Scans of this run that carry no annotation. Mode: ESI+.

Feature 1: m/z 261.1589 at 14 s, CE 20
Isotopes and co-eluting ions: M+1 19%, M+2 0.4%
[202.090] 17.0
[170.060] 16.4
[170.050] 6.9
[162.068] 4.2
[161.076] 18.2
[160.076] 100.0
[145.055] 31.2
[145.049] 19.8
[144.047] 11.9
[143.072] 11.3
[142.065] 11.3
[132.080] 5.2
[117.054] 4.6
[115.053] 5.4

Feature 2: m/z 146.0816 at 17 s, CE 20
[100.081] 24.8
[100.075] 100.0

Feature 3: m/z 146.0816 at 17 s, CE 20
[100.080] 100.0

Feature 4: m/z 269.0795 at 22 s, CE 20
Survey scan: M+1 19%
[254.057] 42.7
[253.052] 45.2
[237.054] 50.9
[226.059] 76.3
[225.047] 50.7
[213.093] 40.1
[198.059] 47.8
[197.059] 100.0
[181.075] 17.9
[181.064] 34.1
[169.068] 22.7
[152.064] 13.6
[137.058] 20.8
[137.050] 14.7
[136.017] 26.5
[118.038] 23.7
[107.049] 23.7
[105.033] 16.8

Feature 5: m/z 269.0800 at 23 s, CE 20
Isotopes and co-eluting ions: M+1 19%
[269.077] 100.0
[254.051] 15.9
[253.050] 22.5
[238.051] 13.6
[237.050] 16.3
[226.062] 23.3
[225.054] 53.9
[213.093] 28.1
[198.063] 29.8
[197.066] 11.7
[197.058] 30.6
[197.044] 25.4
[181.061] 19.8
[169.060] 12.2
[141.071] 21.1
[137.059] 13.4
[137.024] 16.0
[118.041] 24.1

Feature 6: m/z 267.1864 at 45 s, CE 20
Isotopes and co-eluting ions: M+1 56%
[211.121] 73.6
[185.107] 51.6
[184.103] 97.8
[184.093] 100.0
[183.090] 81.8
[182.092] 21.3
[181.074] 17.4
[169.089] 35.9
[169.077] 16.4
[168.089] 14.6
[168.077] 17.3
[167.069] 35.7
[166.071] 77.1
[166.058] 26.9
[119.074] 29.9
[118.066] 18.3
[117.055] 17.4
[107.061] 27.4

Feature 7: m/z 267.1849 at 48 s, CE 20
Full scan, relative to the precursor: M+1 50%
[267.187] 8.6
[212.122] 7.4
[211.119] 100.0
[210.114] 8.0
[203.024] 5.9
[194.093] 6.4
[185.105] 9.0
[184.098] 78.3
[183.093] 57.1
[182.085] 31.2
[182.069] 5.5
[181.077] 5.4
[169.089] 13.4
[168.082] 12.4
[167.073] 51.7
[166.064] 92.9
[140.048] 7.7
[139.053] 10.3

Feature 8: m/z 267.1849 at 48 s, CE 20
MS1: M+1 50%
[211.123] 63.7
[194.097] 11.4
[185.107] 24.0
[184.100] 100.0
[183.103] 25.3
[183.091] 69.8
[183.072] 22.2
[182.085] 36.9
[181.087] 8.3
[181.074] 11.1
[170.096] 11.7
[169.082] 18.7
[168.081] 15.0
[167.073] 70.7
[166.067] 96.2
[140.057] 13.3
[139.054] 11.6
[107.056] 7.9

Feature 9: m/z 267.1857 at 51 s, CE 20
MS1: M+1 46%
[212.264] 20.1
[212.145] 7.7
[212.120] 8.3
[211.125] 29.6
[211.114] 16.2
[184.104] 55.6
[184.096] 49.1
[183.095] 55.0
[183.086] 51.4
[182.087] 34.2
[182.075] 45.9
[169.091] 18.3
[168.078] 17.3
[168.068] 14.8
[167.073] 54.2
[166.067] 100.0
[141.058] 8.1
[107.062] 12.0

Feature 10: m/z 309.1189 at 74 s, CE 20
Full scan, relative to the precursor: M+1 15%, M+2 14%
[203.184] 9.3
[121.063] 11.7
[106.992] 5.5
[105.002] 100.0

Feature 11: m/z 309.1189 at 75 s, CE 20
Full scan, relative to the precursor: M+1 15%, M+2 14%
[222.145] 20.9
[162.101] 8.6
[153.078] 25.2
[106.991] 20.9
[105.001] 100.0
[104.850] 9.0

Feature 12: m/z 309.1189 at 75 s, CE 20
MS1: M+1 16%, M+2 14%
[237.081] 8.2
[211.053] 6.1
[209.091] 6.4
[124.121] 5.5
[119.089] 21.3
[107.085] 20.1
[106.000] 5.5
[105.003] 100.0
[104.995] 46.6

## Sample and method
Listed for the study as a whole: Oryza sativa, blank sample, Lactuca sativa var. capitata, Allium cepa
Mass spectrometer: Waters Xevo G2 Q-Tof
This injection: tissue: leaf, stem; organism: Arachis hypogaea; growth med: soil (promix and vermiculite)
Data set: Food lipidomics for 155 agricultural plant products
